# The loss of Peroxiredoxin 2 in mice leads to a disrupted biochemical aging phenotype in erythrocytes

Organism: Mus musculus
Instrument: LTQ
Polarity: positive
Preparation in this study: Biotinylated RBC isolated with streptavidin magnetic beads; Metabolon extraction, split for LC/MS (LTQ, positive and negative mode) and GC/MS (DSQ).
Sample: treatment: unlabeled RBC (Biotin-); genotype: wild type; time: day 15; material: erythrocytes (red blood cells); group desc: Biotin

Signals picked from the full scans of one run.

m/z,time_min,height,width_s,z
423.2,3.56,7.8e4,2,-
580.1,3.56,6.8e4,2,1
239.9,3.56,6.4e4,2,-
219.1,3.56,6.1e4,2,-
202.2,3.57,2.5e5,2,-
445.9,3.57,1.2e5,2,-
134.3,3.57,7.8e4,3,-
173.0,3.64,1.3e5,88,-
394.4,3.67,7.5e4,3,-
316.0,3.77,1.2e5,2,1
150.1,3.78,1.2e5,9,-
394.4,3.80,6.2e4,6,-
361.1,3.91,1.5e5,2,1
206.1,3.92,7.6e4,2,-
288.2,3.94,1.4e6,2,1
211.3,4.18,1.9e5,3,-
195.9,4.18,1.4e5,7,-
212.0,4.18,1.6e6,2,1
195.2,4.18,3.1e5,2,-
217.1,4.18,1.4e5,2,-
254.0,4.18,7.7e4,2,-
278.2,4.21,1.0e7,2,1
590.9,4.21,1.1e5,1,1
666.2,4.27,1.9e5,2,1
149.0,4.33,6.9e4,76,-
426.1,4.46,6.7e4,3,1
394.3,4.53,1.3e5,3,-
226.0,4.58,1.1e6,2,1
209.2,4.58,1.5e5,2,-
231.1,4.58,1.0e5,2,-
268.0,4.58,8.8e4,2,-
225.3,4.59,1.2e5,2,-
316.3,4.59,3.0e5,2,1
390.1,4.59,1.8e5,2,-
388.2,4.59,9.2e4,2,-
514.1,4.60,7.4e5,2,1
389.0,4.60,1.4e5,2,-
391.1,4.60,1.0e5,2,1
333.0,4.62,7.9e4,2,-
331.0,4.63,1.9e5,2,-
